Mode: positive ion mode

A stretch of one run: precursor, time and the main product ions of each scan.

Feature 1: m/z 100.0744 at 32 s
100.0748 999
100.0460 35

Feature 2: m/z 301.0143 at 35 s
221.0587 999
186.0898 316
223.0567 152
185.0809 140
299.1462 131
184.0783 124
204.0320 116
222.0599 94
157.0833 78
219.0422 77
170.0738 70
108.0670 53
145.0447 43
89.0573 42
192.0840 42
227.0629 42
155.0391 39
287.0777 39
159.0839 37
109.0633 36
170.0521 36
220.1266 34

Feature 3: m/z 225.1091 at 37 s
225.1099 999
119.0918 79
132.0749 58
169.0392 47
148.9936 45
178.0885 45
157.0578 42
207.0865 42
103.0223 40
201.0529 40
212.9560 40
145.1019 37
166.0769 36
196.1165 36
136.9315 35
151.0764 35
177.0429 35
209.1009 35
83.0471 33
173.0980 33
99.0813 32
167.1127 32

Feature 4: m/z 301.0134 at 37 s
221.0588 999
186.0912 603
223.0575 307
185.0802 300
301.0126 268
219.0450 126
222.0573 95
184.0759 88
168.0552 79
220.0565 76
158.0780 74
299.1416 74
203.0457 63
204.0303 57
86.0672 52
299.1112 52
83.0512 50
147.0821 50
137.0618 49
167.0614 49
165.0585 47
245.0975 47

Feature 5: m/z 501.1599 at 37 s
501.1600 999
255.0802 138
243.0418 124
344.0371 119
239.0948 116
199.0912 113
283.1066 113
299.1364 105
267.1165 102
303.0554 102
369.1232 102
166.9862 91
283.1545 91
426.1475 91
167.0718 88
233.0718 88
276.0949 88
238.9640 86
212.0591 80
263.0245 80
310.1137 80
211.0460 77

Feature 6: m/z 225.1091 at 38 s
225.1092 999
179.0711 77
150.0798 65
161.0525 63
85.0075 59
206.0820 57
207.0643 55
178.0707 54
130.0719 50
177.0649 50
149.0648 48
97.0643 46
187.1008 46
154.9424 44
190.0810 44
148.0753 40
153.0490 40
184.9705 40
187.0273 40
207.1010 40
163.0363 38
168.1048 38

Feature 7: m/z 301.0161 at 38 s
221.0588 999
186.0889 435
185.0826 381
301.0184 265
223.0558 157
222.0593 145
204.0310 81
299.1483 67
169.0628 64
187.0893 62
169.0123 57
241.0677 55
151.1039 54
221.0898 54
168.0565 51
219.0286 50
299.0324 48
256.1415 44
111.0415 41
137.0573 40
186.9848 40
237.1300 40

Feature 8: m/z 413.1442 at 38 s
413.1398 999
239.0904 270
225.1086 179
199.0913 154
197.0419 129
225.0750 125
353.1068 97
250.0687 91
267.1331 88
371.0618 88
403.1874 84
238.0897 82
86.0581 79
211.0928 79
299.1064 77
368.1040 77
109.0768 75
134.0188 72
136.9355 72
221.0598 66
252.1130 66
299.0207 66

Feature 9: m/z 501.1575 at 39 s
501.1587 999
137.0580 213
145.0477 118
241.1058 97
297.1276 95
243.0376 93
143.0536 86
264.9760 86
167.0617 75
482.0344 75
225.0425 72
237.0751 72
361.1258 72
174.0612 68
275.0819 68
355.1069 68
499.2705 68
225.0822 66
312.1205 66
85.0260 63
313.0374 63
198.0564 61

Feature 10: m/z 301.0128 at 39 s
221.0582 999
186.0896 464
185.0797 289
204.0330 134
301.0160 122
222.0613 108
169.0589 93
299.1438 90
223.0540 84
168.0553 72
184.0714 72
125.0260 67
263.0584 65
224.0598 61
283.1536 53
119.0478 50
183.0509 50
191.0238 50
102.0878 49
221.1066 49
191.0710 47
219.0457 47

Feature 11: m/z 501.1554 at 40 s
501.1569 999
137.0626 220
317.0861 114
299.1465 90
269.0983 83
243.0364 74
354.0942 74
483.1699 74
243.0950 72
225.0955 69
498.2325 69
329.0808 63
253.1098 62
142.1018 60
205.1057 60
315.0773 60
399.0136 58
423.1468 58
207.0605 55
499.2830 55
186.0404 49
252.0586 49

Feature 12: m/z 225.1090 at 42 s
225.1091 999
173.0140 90
178.0738 77
181.1225 67
154.0743 63
192.0517 59
206.0786 59
145.9841 57
179.0646 57
153.0318 46
165.0097 46
207.0321 46
125.0452 44
161.1072 44
209.1547 44
139.0097 42
86.0631 40
180.0685 40
87.0437 38
120.0416 38
155.9700 38
186.0876 38

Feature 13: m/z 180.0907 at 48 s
171.0861 999
180.0920 770
100.0351 162
144.0629 159
173.0447 136
123.0386 134
151.0385 113
161.1062 98
133.0513 87
162.0441 87
133.0243 77
84.0887 72
95.0256 69
125.0737 69
119.0844 67
157.0172 64
161.0211 64
163.0726 64
164.0513 64
103.0038 62
107.0849 62
162.0743 62

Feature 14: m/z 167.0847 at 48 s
158.0735 999
149.0598 634
144.0245 408
149.0946 335
123.0785 263
125.0714 233
135.0156 233
83.0476 212
85.0639 212
121.0597 212
121.0139 190
147.0295 190
125.0560 182
79.0548 175
122.0360 175
118.0449 160
121.0990 160
136.9846 160
123.0232 153
123.0390 153
99.0414 146
99.0768 146

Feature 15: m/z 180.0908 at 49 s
171.0858 999
180.0906 446
144.0578 92
162.0827 84
143.1063 80
118.0424 63
107.0827 60
133.0277 39
125.0963 28
131.0266 26
151.0405 26
170.9953 25
133.0597 23
147.0349 23
155.0398 23
126.0526 22
163.0805 22
172.0741 22

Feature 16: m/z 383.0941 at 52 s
383.0969 999
225.1079 430
181.0824 234
183.0973 226
223.0954 123
291.0628 101
141.0887 91
125.1029 88
302.1508 83
97.0255 81
367.0790 78
209.1168 75
224.0822 75
207.0973 73
221.1127 70
155.9712 68
143.1042 65
192.0276 65
223.0550 65
250.1228 65
221.0454 63
271.0282 63

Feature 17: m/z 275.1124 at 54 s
275.1103 999
196.0997 105
104.0284 98
189.0569 81
258.0938 81
114.0929 79
201.0998 79
259.0925 79
247.0645 77
153.0289 72
199.0628 69
159.0614 67
183.0414 67
116.1056 57
141.0878 57
164.0853 57
179.0558 57
235.0808 57
115.0587 55
142.0941 55
167.1060 55
207.0256 55

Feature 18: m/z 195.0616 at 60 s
195.0619 999
185.0805 127
157.0340 82
177.0542 82
115.0510 76
191.0852 76
116.0283 74
149.0039 74
152.0594 66
148.0733 55
149.0991 55
188.0536 55
151.1525 53
131.0860 50
169.0148 50
185.0461 50
135.0719 45
137.0653 45
151.0301 45

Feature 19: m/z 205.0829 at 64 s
205.0813 999
147.0419 132
169.0353 124
169.0905 124
132.0819 90
123.0818 58
165.0475 58
185.0299 56
150.8616 54
192.0530 54
157.0536 52
163.1137 52
145.0809 50
187.0955 50
155.0552 46
172.0585 44
171.0993 42
175.0215 40
147.0668 38
132.0413 36
99.0432 32
199.0622 32

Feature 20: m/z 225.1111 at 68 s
225.1094 999
207.0979 117
203.0220 43
186.9790 40
169.0165 39
191.1067 33
197.0640 33
125.0891 32
149.1244 32
140.1032 31
179.0862 30
97.0708 29
139.0770 29
159.9664 29
125.0611 28
154.9558 27
135.0402 26
213.9770 26
147.0435 25
149.1033 23
192.0382 23
203.0604 23

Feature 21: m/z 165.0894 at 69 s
123.0791 999
165.0894 169
107.0909 90
131.0261 90
109.0626 88
121.0955 83
124.0014 71
104.0112 54
84.9591 51
149.0755 51
121.0656 49
91.0535 46
119.0512 46
120.0789 42

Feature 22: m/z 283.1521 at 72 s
283.1503 999
216.9038 89
170.0571 87
178.0549 82
269.0314 80
226.0622 77
139.0082 75
267.0538 72
183.0629 70
266.0463 70
191.0752 67
235.0934 67
281.1401 67
139.1077 65
123.0477 62
135.0554 62
161.0578 62
203.1425 62
137.0606 60
202.0638 60
281.0451 60
153.0587 57

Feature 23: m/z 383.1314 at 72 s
383.1368 999
225.1117 797
223.0953 627
183.0998 384
221.0798 138
381.1624 125
181.0870 116
318.1294 103
257.0675 84
291.1033 79
337.0809 79
338.1093 79
204.0668 74
350.1192 74
189.0587 66
307.0893 66
158.0863 64
121.0557 62
205.0846 62
207.0917 59
262.1052 59
332.0311 57

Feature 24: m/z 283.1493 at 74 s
283.1499 999
264.0919 105
265.1440 74
229.0414 69
184.0376 67
277.0858 65
108.0473 63
193.0378 63
204.0285 63
224.0798 63
195.0557 60
121.0948 56
111.0488 54
202.0489 54
215.0595 54
84.0874 52
179.1072 52
183.1074 52
164.0456 49
167.0690 49
195.1216 49
233.0482 49

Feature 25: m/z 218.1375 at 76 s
183.1021 999
201.1108 212
155.1055 148
99.0426 140
167.0957 140
165.0927 127
121.0400 93
113.0547 88
125.0951 88
179.0615 88
207.0483 83
148.0874 80
121.0744 70
151.0761 70
184.1078 70
203.0227 70
143.0465 67
185.1160 65
171.0279 60
127.0764 57
133.0744 57
164.0780 54

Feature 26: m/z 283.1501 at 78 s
283.1529 999
133.0282 95
115.0516 87
251.0563 73
189.0007 67
97.0321 65
154.9829 65
267.1789 65
116.0612 62
258.1439 62
225.1144 59
265.1152 59
267.1098 56
246.0744 53
140.0672 51
153.0819 51
183.0578 51
170.0604 48
123.0420 45
181.0489 45

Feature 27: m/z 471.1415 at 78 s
267.1187 999
225.1124 522
219.0690 441
269.1381 396
429.1021 378
270.0963 369
155.1103 315
468.1454 297
227.0748 279
225.0699 270
268.1195 270
156.9875 261
215.0554 252
165.0269 243
209.0724 243
193.1008 234
278.0970 234
314.0541 234
255.0804 225
307.0819 225
468.2307 225
241.1039 216

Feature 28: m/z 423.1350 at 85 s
223.0939 999
291.0819 348
224.0952 204
139.0391 191
225.1133 161
292.0922 72
221.0834 50
165.0562 44
185.1236 44
257.0671 36
181.0477 35
119.0562 29
181.0885 28
179.0330 27
249.0753 27
96.0434 26
147.0381 26
203.0688 26
225.0684 26
177.1199 24
232.0910 24
243.0536 24

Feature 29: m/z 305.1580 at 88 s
305.1585 999
137.0606 282
138.0650 146
167.0682 146
119.0464 126
181.0499 116
201.0022 116
193.0764 95
197.0983 87
183.0936 80
285.1067 74
228.1275 72
271.1191 69
97.0277 67
179.0607 67
277.0551 67
112.9897 64
250.0318 64
101.0526 62
161.0589 62
224.0260 59
261.1259 59

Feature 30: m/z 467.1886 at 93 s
467.1886 999
267.1253 172
309.1321 157
265.1021 139
133.0600 127
435.1552 106
253.1017 103
197.0844 91
185.0854 87
321.2479 87
183.0946 85
241.1173 85
219.0771 81
251.1206 81
252.0567 81
306.1093 81
223.0907 78
247.1252 78
195.0353 75
247.0598 75
255.0316 75
331.1707 75

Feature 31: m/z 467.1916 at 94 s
467.1859 999
269.1329 129
267.1200 105
267.1491 84
213.0615 76
290.0831 76
315.0918 76
239.0863 74
241.0833 72
223.1048 70
225.1029 70
265.1293 70
167.0506 63
361.1355 61
141.0997 59
247.0747 59
147.0445 57
257.0526 57
155.0674 55
249.0674 55
325.1127 55
401.1339 51

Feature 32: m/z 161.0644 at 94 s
161.0645 999
148.0572 182
139.0468 145
125.0739 81
133.0667 59
135.1015 59
152.9970 57
113.9668 54
137.0951 54
151.0250 47
100.0839 39

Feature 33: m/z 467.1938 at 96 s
283.1516 999
179.0745 954
305.1497 651
267.1254 636
465.1055 590
155.0648 560
249.1525 545
223.0957 530
286.1047 500
265.0708 485
265.1093 485
176.0931 454
83.0463 394
264.0637 394
289.0481 394
377.0792 394
465.2678 394
255.1431 379
281.1463 379
261.0616 363
322.3265 363
227.1122 348

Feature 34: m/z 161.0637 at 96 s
161.0654 999
139.0510 170
138.0484 49
100.1154 37
145.0263 35
148.0565 35
81.0686 32
95.0280 31
105.0667 25
148.0358 24
149.0644 23
143.0708 22
143.0001 21

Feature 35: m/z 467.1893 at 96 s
467.1888 999
283.1568 161
267.1209 157
283.1169 117
155.0679 110
207.1180 108
464.1596 96
199.0263 82
223.0922 80
181.0615 77
255.1084 72
394.1116 72
139.0394 70
146.0784 70
109.0269 65
245.0684 65
306.0432 65
449.1619 65
139.1072 63
145.0107 63
206.1303 63
321.0280 63

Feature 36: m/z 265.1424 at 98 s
265.1411 999
247.1360 262
193.0865 259
159.1138 223
175.1122 171
257.0824 171
157.1027 144
160.0872 144
205.0858 141
175.0788 138
201.1263 138
105.0620 132
229.1172 129
130.0537 114
172.1107 114
220.0673 111
211.1131 108
215.0340 108
248.0500 108
248.0692 108
173.0880 105
244.0601 105

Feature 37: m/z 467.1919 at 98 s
467.1932 999
251.0919 152
267.1130 102
281.1385 100
253.1045 97
281.1020 85
285.1666 84
137.0596 82
269.0881 82
419.1500 74
264.1375 71
274.0990 69
464.1829 69
388.3644 61
268.1108 59
284.1531 58
179.0655 56
287.0747 56
306.1382 54
198.1329 50
252.0783 50
311.1165 50

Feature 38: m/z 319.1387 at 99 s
169.1307 999
121.0618 902
183.1084 902
261.0716 902
139.0588 870
139.0768 870
185.1036 870
213.0306 870
254.1037 870
183.0285 838
238.1530 838
287.1287 838
125.0576 806
277.0918 773
181.0515 709
113.0695 677
177.0701 677
189.0925 677
222.0959 677
233.0690 677
238.1232 677
256.0652 677

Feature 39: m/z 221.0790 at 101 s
221.0821 999
127.0121 437
207.1020 250
99.0386 237
185.0831 219
148.0417 212
184.1304 212
198.0501 206
103.0551 200
137.0591 200
112.9658 194
191.0301 187
123.0382 181
118.0002 156
203.7912 156
159.0947 150
213.0699 150
174.9920 144
111.0775 137
179.0673 137
151.0026 131
178.0267 125

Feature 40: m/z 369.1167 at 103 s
369.1203 999
137.0626 298
367.2043 214
321.1198 152
183.0970 127
194.0962 96
232.0676 96
333.1279 96
169.0335 93
187.1322 90
209.0840 87
233.0696 87
217.0733 84
263.1273 84
136.1322 82
150.0900 82
176.0432 82
139.1046 79
293.0661 79
367.1640 79
83.0481 76
277.0952 76

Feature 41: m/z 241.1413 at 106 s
241.1389 999
207.1417 114
225.1135 100
220.1121 95
95.0481 93
179.0730 86
225.1432 86
185.0791 81
163.0152 76
205.1290 76
151.1068 67
115.0395 65
131.0859 65
219.0325 65
189.1255 63
217.0367 63
181.0530 60
223.1412 60
97.0254 58
201.0293 58
105.0748 51
154.0636 51

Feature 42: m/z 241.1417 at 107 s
241.1397 999
223.1385 92
225.1451 92
223.0554 86
141.0897 82
155.0755 72
197.1299 72
125.0627 68
159.1103 63
95.0622 59
110.0333 59
131.0750 59
199.0024 57
164.0703 53
183.1423 53
167.0228 51
157.0282 47
151.0807 45
177.1282 45
163.0775 43
95.0795 41
140.9510 41

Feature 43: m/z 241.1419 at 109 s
241.1403 999
223.1283 138
170.0582 111
205.0885 105
99.0729 78
97.0331 70
143.1091 68
223.0989 66
203.0437 64
166.0506 62
181.0511 62
99.0423 58
163.1113 58
167.0795 56
141.0524 51
145.1043 51
161.1287 51
194.0801 49
207.1297 49
225.1540 49
176.1137 47
101.0581 45

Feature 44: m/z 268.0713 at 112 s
249.1499 999
158.9731 919
223.0921 819
256.9843 779
170.0558 719
123.0806 679
161.0620 639
185.0887 619
170.0992 579
113.0580 560
232.1355 560
231.1365 539
97.0254 519
185.0657 519
239.0698 519
187.1129 500
252.1600 500
85.0281 460
104.9999 460
149.0939 460
163.0419 460
207.1317 460

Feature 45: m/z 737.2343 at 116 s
498.1494 999
498.6515 424
499.1541 205
517.1238 176
185.0810 166
268.0685 106
259.0624 90
501.1615 74
432.1250 62
153.0524 57
351.0647 55
201.0113 47
533.0994 45
295.0703 42
351.1067 40
235.0963 38
85.0272 33
333.0467 33
406.1139 33
219.0155 32
428.0974 31
125.0008 30

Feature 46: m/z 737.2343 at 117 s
498.1495 999
498.6524 500
185.0799 190
517.1199 161
499.1543 159
259.0666 71
351.1017 54
501.1569 45
153.0531 39
403.0898 38
535.1394 36
185.0129 35
387.1245 34
209.0870 34
268.0656 34
219.0169 33
499.6525 33
385.0679 30
115.0378 29
227.0918 29
281.1017 28
201.0081 25

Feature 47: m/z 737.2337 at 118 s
498.1490 999
498.6505 454
185.0821 203
499.1542 194
517.1238 178
259.0610 62
453.1382 57
501.1535 43
268.0694 39
243.1594 37
403.0918 33
195.0652 32
227.0927 29
351.1103 29
211.0546 28
298.0381 28
432.1339 28
182.9946 27
209.0824 26
500.1436 25
315.0934 24
133.0486 24

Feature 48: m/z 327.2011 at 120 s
327.2030 999
133.0854 994
89.0587 967
177.1122 426
221.1383 96
325.1631 87
283.1746 80
90.0630 78
134.0901 74
178.1126 59
239.1461 59
195.1227 38
237.0889 35
107.0494 33
209.1184 25
87.0407 24
135.0865 22
235.0876 21

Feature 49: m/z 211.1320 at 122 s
99.0427 999
211.1344 743
169.1227 737
153.0904 565
95.0481 436
109.0629 233
193.1190 217
135.0781 189
151.1092 173
154.0931 130
93.0713 124
193.0358 84
133.0985 75
206.0387 65
141.1001 61
143.0906 61
181.0185 58
99.0641 56
101.0252 56
117.9376 56
137.0978 54
149.0606 54

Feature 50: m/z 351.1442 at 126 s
315.1225 999
349.1833 661
239.1073 656
283.0977 622
333.1362 593
351.1413 388
284.0987 346
255.1039 325
196.0884 302
303.1302 302
316.1277 247
227.1059 237
167.0715 213
181.0663 198
193.0887 185
195.0810 174
178.0548 169
208.0885 169
212.0774 140
223.0737 140
157.0509 135
210.0659 135

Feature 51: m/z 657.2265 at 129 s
271.0317 999
156.0107 415
272.0347 173
273.0283 65
207.1435 61
647.6479 35
157.0128 33
465.1640 33
116.0287 26
269.1352 26
199.1487 22
357.1926 22
385.1744 22
219.0337 21
409.1881 21
383.2005 20

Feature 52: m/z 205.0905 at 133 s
205.0895 999
183.0778 212
161.0636 88
149.0965 63
189.0395 52
139.0537 49
135.0844 41
119.0016 33
187.0955 32
126.0439 25
143.0991 25
145.0145 25
145.0438 25
88.0407 22
121.0636 22
87.0307 22
131.0500 20
177.0235 20
125.0988 19
130.0465 19
148.0563 19
127.0371 19

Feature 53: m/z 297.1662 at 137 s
297.1678 999
149.0997 44
99.0419 41
205.1354 41
279.1619 35
295.1497 35
174.0951 32
245.1425 31
211.1451 30
97.0633 28
194.1172 28
211.0722 28
201.0905 26
81.0741 25
227.1176 25
131.0858 24
151.0945 24
172.0575 24
197.0461 24
98.9744 21
147.0410 21
171.0508 21

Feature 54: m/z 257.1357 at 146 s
257.1366 999
111.0799 137
238.1486 112
87.0412 110
157.1247 95
161.0997 90
99.0413 84
213.1154 82
133.0993 67
238.1151 65
239.1604 62
119.0886 58
143.0715 58
163.1217 56
121.0982 54
225.1520 54
151.0705 53
172.0598 53
205.0763 53
112.0832 51
123.1244 51
161.0685 51

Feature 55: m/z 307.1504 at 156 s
307.1531 999
305.1322 86
167.0649 76
289.1410 69
286.1405 67
211.0924 63
136.0579 62
125.0962 50
121.1001 46
269.2099 45
174.0619 44
291.1930 41
142.9909 39
122.0724 37
162.1351 37
152.0592 36
188.0704 36
261.0930 36
189.0791 35
251.1312 35
287.0727 35
194.0874 34

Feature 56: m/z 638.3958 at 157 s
638.3962 999
621.3699 784
133.0846 424
622.3745 174
89.0588 156
177.1115 105
623.3804 70
239.1540 56
279.1373 52
353.1955 52
277.1639 46
323.1417 44
137.0614 41
87.0427 39
101.0592 39
223.0662 38
339.1711 37
163.0776 37
381.1519 35
189.1080 34
145.0841 33
295.1775 33

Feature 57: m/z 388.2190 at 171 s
89.0586 999
133.0854 813
349.1834 284
388.2144 250
177.1126 233
189.1112 194
101.0608 192
377.2258 182
361.1827 175
261.1332 145
305.1572 141
145.0892 123
87.0455 121
172.0895 120
194.1010 113
166.0908 108
181.0941 108
216.1115 104
178.1156 101
217.1089 91
350.1793 86
183.1207 79

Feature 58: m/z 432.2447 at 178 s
89.0587 999
133.0851 752
177.1126 369
432.2417 198
145.0862 162
393.2033 137
349.1823 107
421.2516 100
150.0776 97
166.0880 90
101.0580 88
134.0928 81
405.2096 80
305.1568 62
261.1286 55
195.1225 54
291.1633 53
421.7618 49
189.1126 46
170.1033 45
172.0882 40
155.0976 39

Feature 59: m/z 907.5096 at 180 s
907.5089 999
903.5598 40
904.5612 17
133.0849 11
89.0596 9
886.5267 6
177.1118 6

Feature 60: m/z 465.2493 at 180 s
465.2498 999
462.2389 417
462.7421 394
454.2585 126
463.2433 115
89.0593 91
133.0863 90
454.7611 40
393.2098 38
177.1106 38
437.2376 32
247.1361 32
463.7404 29
305.1570 24
349.1841 23
440.2287 21
166.0886 20
449.2322 20
432.2459 19
405.2144 18
87.0433 17
361.1847 17

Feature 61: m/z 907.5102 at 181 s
907.5091 999
903.5558 34
904.5579 19
133.0854 12
89.0582 7
177.1121 7
887.5421 6
905.5692 5
886.5243 5

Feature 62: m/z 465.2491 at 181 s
465.2479 999
462.2401 350
462.7423 266
133.0852 117
89.0587 110
454.2592 98
463.2417 74
454.7621 59
437.2297 51
393.2048 46
233.0723 29
177.1119 26
449.2318 25
405.2114 24
438.2407 23
247.1337 23
463.7432 23
440.2269 22
261.1294 21
305.1491 21
349.1811 21
189.0443 17

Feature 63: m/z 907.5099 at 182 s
907.5088 999
904.5614 16
903.5695 13
181.0517 10
89.0602 9
905.5788 7
221.1387 7
133.0841 6
555.2045 6
404.1490 5
137.0644 5
